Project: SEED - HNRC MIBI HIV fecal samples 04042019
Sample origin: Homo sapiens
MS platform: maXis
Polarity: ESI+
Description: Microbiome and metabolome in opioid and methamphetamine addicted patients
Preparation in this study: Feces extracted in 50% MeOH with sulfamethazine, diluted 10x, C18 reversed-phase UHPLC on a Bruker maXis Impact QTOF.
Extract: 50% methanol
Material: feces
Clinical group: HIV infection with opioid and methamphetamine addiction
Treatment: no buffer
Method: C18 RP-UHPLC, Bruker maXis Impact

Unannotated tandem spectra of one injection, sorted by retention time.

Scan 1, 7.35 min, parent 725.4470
(725.447 100)

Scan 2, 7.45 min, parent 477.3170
(155.066 6)  (307.110 18)  (337.203 6)  (363.172 9)  (364.174 5)  (477.317 100)

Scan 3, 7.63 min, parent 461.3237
(127.031 7)  (128.952 14)  (142.057 13)  (223.061 10)  (225.042 9)  (281.049 10)  (299.058 15)  (375.216 10)  (405.260 14)  (461.323 100)

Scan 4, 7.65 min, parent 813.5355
(133.085 4)  (353.262 4)  (365.262 3)  (813.536 100)

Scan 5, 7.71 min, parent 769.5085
(765.541 2)  (766.532 4)  (769.511 100)

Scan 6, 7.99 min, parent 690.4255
(379.277 2)  (690.426 100)

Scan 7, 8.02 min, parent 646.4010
(177.112 3)  (377.160 2)  (646.398 100)

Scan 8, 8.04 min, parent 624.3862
(393.970 3)  (413.978 2)  (455.989 3)  (475.994 3)  (477.991 4)  (540.007 12)  (558.016 4)  (622.030 100)  (624.384 8)

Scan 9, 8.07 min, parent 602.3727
(599.359 2)  (602.372 100)

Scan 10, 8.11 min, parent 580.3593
(580.359 100)

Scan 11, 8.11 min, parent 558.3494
(128.950 4)  (558.344 100)

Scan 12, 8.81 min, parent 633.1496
(223.063 4)  (224.061 2)  (225.058 3)  (329.242 2)  (355.070 4)  (356.066 4)  (357.067 7)  (358.068 3)  (373.094 2)  (633.150 100)

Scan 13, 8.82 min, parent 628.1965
(223.063 41)  (225.042 19)  (266.997 18)  (281.049 19)  (285.010 23)  (299.060 26)  (355.068 100)  (356.070 31)  (625.393 36)  (626.396 18)

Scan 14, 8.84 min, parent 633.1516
(223.062 5)  (268.991 3)  (299.062 5)  (329.235 3)  (333.113 3)  (355.070 8)  (357.070 8)  (633.151 100)

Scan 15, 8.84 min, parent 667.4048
(184.888 7)  (242.846 5)  (524.501 11)  (664.419 6)  (667.405 100)

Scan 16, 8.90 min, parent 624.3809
(393.971 3)  (455.986 3)  (477.988 4)  (540.007 10)  (558.017 3)  (622.030 100)

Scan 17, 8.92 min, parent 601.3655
(601.365 100)  (601.866 59)

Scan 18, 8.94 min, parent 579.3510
(184.887 4)  (233.192 2)  (242.848 2)  (579.352 100)

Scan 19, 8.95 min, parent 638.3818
(184.885 14)  (346.787 4)  (599.422 5)  (635.147 6)  (638.385 100)

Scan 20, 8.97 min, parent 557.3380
(184.886 6)  (242.845 4)  (557.337 100)

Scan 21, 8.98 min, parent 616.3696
(351.961 6)  (393.972 11)  (415.974 6)  (455.987 8)  (457.983 5)  (475.990 9)  (477.992 5)  (540.004 45)  (558.016 15)  (616.368 100)

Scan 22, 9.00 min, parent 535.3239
(89.057 6)  (182.894 6)  (184.887 17)  (282.276 30)  (299.303 13)  (309.273 9)  (535.325 100)

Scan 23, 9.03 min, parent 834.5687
(368.792 1)  (834.573 100)

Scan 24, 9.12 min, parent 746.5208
(746.413 2)  (746.520 100)

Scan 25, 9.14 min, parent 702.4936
(184.885 2)  (284.815 1)  (355.266 1)  (446.716 1)  (698.957 1)  (702.493 100)

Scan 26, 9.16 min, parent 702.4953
(184.888 3)  (446.710 4)  (702.492 100)

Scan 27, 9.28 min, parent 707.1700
(184.888 2)  (299.064 2)  (343.011 2)  (355.070 3)  (356.071 1)  (357.067 5)  (358.071 2)  (707.169 100)

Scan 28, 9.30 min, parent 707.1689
(80.947 3)  (184.887 2)  (223.062 2)  (225.061 2)  (313.270 2)  (355.066 2)  (356.067 2)  (357.069 4)  (428.277 2)  (707.170 100)

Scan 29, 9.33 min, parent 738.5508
(284.817 1)  (300.802 1)  (308.301 1)  (414.305 1)  (738.552 100)

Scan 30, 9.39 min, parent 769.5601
(184.887 3)  (431.278 5)  (487.306 5)  (769.564 100)

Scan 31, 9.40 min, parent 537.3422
(142.024 5)  (184.888 16)  (242.845 5)  (256.262 8)  (281.294 11)  (282.278 27)  (283.279 11)  (299.300 13)  (535.334 6)  (537.342 100)

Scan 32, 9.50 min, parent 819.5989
(264.847 1)  (266.281 1)  (308.304 1)  (309.274 1)  (446.702 1)  (819.600 100)

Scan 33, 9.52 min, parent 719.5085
(80.946 1)  (264.267 4)  (265.267 1)  (519.497 1)  (537.518 1)  (719.510 100)

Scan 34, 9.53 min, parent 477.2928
(80.948 5)  (91.052 7)  (147.117 13)  (242.849 7)  (251.046 5)  (253.040 100)  (254.046 18)  (309.104 62)  (365.163 20)  (366.173 9)

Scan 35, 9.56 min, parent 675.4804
(184.889 1)  (284.815 1)  (538.514 1)  (675.482 100)

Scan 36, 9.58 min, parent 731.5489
(284.817 1)  (321.259 2)  (337.273 7)  (338.276 2)  (339.270 1)  (413.304 2)  (431.314 1)  (693.551 1)  (729.539 1)  (731.546 100)

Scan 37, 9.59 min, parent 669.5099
(184.894 28)  (227.197 21)  (284.817 29)  (343.774 25)  (371.360 42)  (413.268 76)  (414.265 23)  (447.711 18)  (669.503 100)

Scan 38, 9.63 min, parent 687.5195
(244.845 1)  (284.810 1)  (355.260 2)  (356.270 1)  (429.087 1)  (685.435 1)  (687.519 100)

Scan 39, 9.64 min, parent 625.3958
(393.970 2)  (455.987 3)  (475.995 3)  (477.990 6)  (540.006 12)  (541.012 2)  (558.018 4)  (622.029 100)  (623.033 26)  (625.392 5)

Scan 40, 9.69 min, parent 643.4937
(138.904 6)  (184.890 8)  (640.555 4)  (643.494 100)

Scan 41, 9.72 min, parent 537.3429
(80.945 5)  (82.943 4)  (256.264 4)  (281.297 4)  (282.278 33)  (283.283 7)  (284.808 5)  (299.304 8)  (311.290 4)  (537.340 100)

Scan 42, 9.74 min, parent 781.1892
(223.062 4)  (281.049 2)  (284.812 3)  (300.056 3)  (355.067 8)  (357.068 8)  (373.101 3)  (777.521 3)  (778.542 4)  (781.188 100)

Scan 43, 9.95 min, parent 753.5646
(216.922 2)  (218.918 2)  (242.848 2)  (284.813 3)  (471.308 5)  (750.557 2)  (753.566 100)

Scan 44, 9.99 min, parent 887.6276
(216.918 3)  (607.492 3)  (887.625 100)

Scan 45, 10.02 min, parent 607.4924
(105.069 5)  (145.102 12)  (284.817 5)  (285.240 10)  (294.205 16)  (323.257 13)  (458.359 6)  (551.426 5)  (605.463 9)  (607.492 100)

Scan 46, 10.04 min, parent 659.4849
(181.117 1)  (218.913 1)  (355.262 1)  (357.271 1)  (657.481 1)  (659.488 100)

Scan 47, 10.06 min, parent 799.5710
(175.131 1)  (284.812 1)  (287.167 1)  (342.768 1)  (344.766 1)  (632.492 1)  (633.506 2)  (799.573 100)

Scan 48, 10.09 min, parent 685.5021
(80.944 4)  (184.888 4)  (216.921 4)  (218.923 5)  (284.810 4)  (685.502 100)

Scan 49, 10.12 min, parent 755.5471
(82.944 1)  (206.890 1)  (216.922 1)  (226.951 1)  (755.546 100)

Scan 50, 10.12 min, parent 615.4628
(90.977 4)  (216.918 6)  (337.274 7)  (339.288 7)  (615.459 100)

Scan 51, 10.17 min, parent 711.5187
(206.894 1)  (342.777 1)  (414.287 1)  (708.166 1)  (709.166 1)  (711.520 100)

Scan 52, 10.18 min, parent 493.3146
(80.943 5)  (158.963 5)  (184.891 14)  (493.315 100)

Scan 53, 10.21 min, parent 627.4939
(327.226 20)  (328.229 5)  (345.237 100)  (346.241 18)  (559.432 4)  (560.440 2)  (624.040 6)  (625.313 2)  (625.393 44)  (627.494 56)

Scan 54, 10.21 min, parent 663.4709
(307.263 3)  (327.227 12)  (328.231 3)  (345.237 79)  (346.240 16)  (605.520 6)  (627.494 100)  (628.499 39)  (629.507 8)  (660.525 6)

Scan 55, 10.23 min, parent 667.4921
(200.954 1)  (216.923 2)  (226.948 1)  (242.843 1)  (345.242 1)  (555.374 1)  (627.486 2)  (628.495 2)  (667.494 100)

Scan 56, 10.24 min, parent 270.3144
(186.220 31)  (270.313 100)

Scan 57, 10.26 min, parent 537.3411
(80.947 5)  (184.888 3)  (281.046 4)  (281.296 5)  (282.277 24)  (283.283 5)  (299.303 5)  (318.793 3)  (363.788 4)  (537.340 100)

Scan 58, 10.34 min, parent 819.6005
(216.922 1)  (283.259 2)  (309.279 1)  (427.145 1)  (428.161 1)  (819.599 100)

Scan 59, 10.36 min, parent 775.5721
(216.920 1)  (355.068 1)  (775.572 100)

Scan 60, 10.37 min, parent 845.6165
(216.918 1)  (218.918 1)  (226.952 1)  (309.275 1)  (310.283 1)  (841.911 1)  (842.248 1)  (842.581 1)  (845.614 100)

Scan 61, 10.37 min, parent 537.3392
(80.945 6)  (153.126 3)  (184.889 3)  (206.890 2)  (242.846 3)  (281.293 9)  (282.278 24)  (283.285 5)  (299.301 4)  (537.340 100)

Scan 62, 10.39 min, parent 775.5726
(80.945 1)  (206.893 1)  (216.920 2)  (309.271 1)  (342.769 1)  (359.028 1)  (579.425 1)  (637.499 1)  (773.500 1)  (775.572 100)

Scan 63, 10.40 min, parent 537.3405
(80.950 3)  (95.083 3)  (139.111 3)  (281.298 5)  (282.279 20)  (283.300 3)  (299.310 5)  (318.803 3)  (499.279 4)  (537.339 100)

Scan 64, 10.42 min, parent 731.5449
(216.920 1)  (419.251 1)  (731.545 100)

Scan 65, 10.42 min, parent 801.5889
(216.918 1)  (635.520 3)  (636.530 1)  (637.479 1)  (801.587 100)

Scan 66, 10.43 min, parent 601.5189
(226.952 6)  (319.261 10)  (601.515 100)

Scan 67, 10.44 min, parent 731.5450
(158.966 3)  (216.919 2)  (309.277 1)  (339.264 2)  (341.303 5)  (413.298 2)  (419.252 2)  (661.538 9)  (662.545 4)  (731.546 100)

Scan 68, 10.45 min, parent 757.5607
(216.921 1)  (327.223 1)  (419.255 2)  (635.519 1)  (755.583 2)  (757.561 100)

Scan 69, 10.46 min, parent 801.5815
(226.953 6)  (635.520 20)  (636.522 7)  (637.516 3)  (661.545 6)  (662.539 5)  (801.588 100)

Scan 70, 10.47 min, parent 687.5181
(635.529 1)  (685.446 1)  (687.519 100)

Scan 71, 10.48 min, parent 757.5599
(226.948 1)  (535.437 1)  (635.522 1)  (636.531 1)  (702.506 1)  (757.562 100)

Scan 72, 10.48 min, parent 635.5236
(109.098 3)  (265.249 4)  (313.273 7)  (323.254 15)  (324.255 3)  (339.288 16)  (379.285 3)  (603.536 10)  (633.505 5)  (635.523 100)

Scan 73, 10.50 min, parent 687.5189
(80.947 1)  (216.924 1)  (561.450 4)  (562.458 1)  (563.459 1)  (685.435 3)  (687.519 100)

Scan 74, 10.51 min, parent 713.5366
(713.448 5)  (713.535 100)

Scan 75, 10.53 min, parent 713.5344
(216.918 1)  (713.535 100)

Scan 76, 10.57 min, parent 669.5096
(535.433 1)  (669.508 100)

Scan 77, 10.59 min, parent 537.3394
(236.237 6)  (252.269 6)  (264.268 69)  (265.272 12)  (281.294 3)  (282.277 23)  (283.282 7)  (381.800 3)  (521.538 3)  (537.339 100)

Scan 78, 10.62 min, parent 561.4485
(80.948 8)  (90.977 8)  (158.961 8)  (184.888 9)  (208.889 8)  (218.917 7)  (282.276 8)  (559.125 8)  (559.519 100)  (561.451 12)

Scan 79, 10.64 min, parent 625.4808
(393.969 1)  (455.990 2)  (475.990 1)  (477.986 3)  (540.010 6)  (541.011 2)  (558.023 2)  (622.030 41)  (623.033 13)  (625.481 100)

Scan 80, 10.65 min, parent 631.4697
(325.213 5)  (327.226 29)  (328.231 7)  (349.210 100)  (350.214 19)  (561.451 11)  (628.495 31)  (629.491 8)  (629.565 9)  (631.471 42)

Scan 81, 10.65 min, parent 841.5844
(206.891 8)  (216.923 11)  (226.952 8)  (583.905 5)  (587.464 13)  (588.464 7)  (669.417 5)  (841.579 100)

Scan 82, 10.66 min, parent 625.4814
(415.968 1)  (455.988 1)  (475.993 2)  (477.996 2)  (540.009 5)  (541.005 2)  (558.017 2)  (622.029 38)  (623.031 11)  (625.481 100)

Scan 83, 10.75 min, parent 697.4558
(80.947 24)  (226.951 4)  (639.495 100)  (640.502 48)  (641.500 6)  (642.508 4)

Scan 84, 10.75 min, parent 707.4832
(216.918 5)  (226.946 5)  (337.283 3)  (359.255 3)  (639.402 3)  (639.498 100)  (640.499 44)  (641.505 11)  (642.499 3)

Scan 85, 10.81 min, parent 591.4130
(80.946 14)  (273.178 65)  (274.180 13)  (327.226 100)  (328.229 22)  (533.454 26)  (555.436 100)  (556.441 39)  (557.445 11)  (588.550 12)

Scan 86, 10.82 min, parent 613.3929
(273.178 54)  (274.183 6)  (299.194 19)  (327.226 100)  (328.229 18)  (555.436 81)  (556.439 29)  (557.441 5)  (559.473 4)  (581.451 37)

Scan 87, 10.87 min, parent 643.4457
(80.946 5)  (325.210 64)  (326.213 12)  (327.225 61)  (328.229 9)  (585.484 12)  (586.491 5)  (607.467 100)  (608.473 43)  (609.473 7)

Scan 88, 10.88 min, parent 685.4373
(685.437 100)

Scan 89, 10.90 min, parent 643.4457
(80.946 5)  (325.212 66)  (326.214 14)  (327.227 67)  (328.229 13)  (585.490 14)  (586.493 6)  (607.467 100)  (608.469 50)  (609.474 6)

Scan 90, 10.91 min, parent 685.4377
(685.438 100)  (685.543 1)

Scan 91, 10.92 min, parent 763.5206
(98.062 4)  (101.069 100)  (102.072 13)  (158.963 5)  (216.919 6)  (226.949 13)  (760.572 4)  (761.588 4)

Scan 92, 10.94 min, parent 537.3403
(216.920 5)  (256.263 3)  (280.262 3)  (282.281 12)  (283.277 3)  (537.341 100)

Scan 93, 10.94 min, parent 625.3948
(393.972 4)  (415.969 2)  (455.984 3)  (475.995 5)  (477.992 5)  (540.008 11)  (558.020 4)  (622.030 100)  (623.031 27)  (625.393 42)

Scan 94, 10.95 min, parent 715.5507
(132.985 2)  (216.921 4)  (226.955 2)  (325.207 3)  (581.455 3)  (589.475 4)  (590.491 3)  (713.348 2)  (713.445 34)  (715.552 100)

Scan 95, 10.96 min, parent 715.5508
(216.921 6)  (226.955 4)  (325.204 5)  (344.864 3)  (581.453 6)  (589.481 19)  (590.480 8)  (713.449 72)  (713.524 4)  (715.550 100)

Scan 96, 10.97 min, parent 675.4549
(216.923 5)  (325.209 63)  (326.213 17)  (327.226 49)  (328.227 10)  (563.459 5)  (607.467 100)  (608.471 39)  (609.480 8)  (609.522 6)

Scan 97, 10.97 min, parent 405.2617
(90.976 6)  (405.261 100)

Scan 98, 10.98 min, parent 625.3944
(331.952 3)  (455.985 3)  (475.992 2)  (477.990 4)  (540.006 10)  (541.011 3)  (558.015 6)  (622.029 100)  (623.033 30)  (625.394 45)

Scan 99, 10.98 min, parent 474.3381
(90.976 4)  (208.041 12)  (209.045 4)  (471.326 4)  (472.341 3)  (474.340 100)

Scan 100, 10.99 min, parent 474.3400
(90.976 2)  (208.041 15)  (209.048 8)  (472.328 3)  (474.340 100)
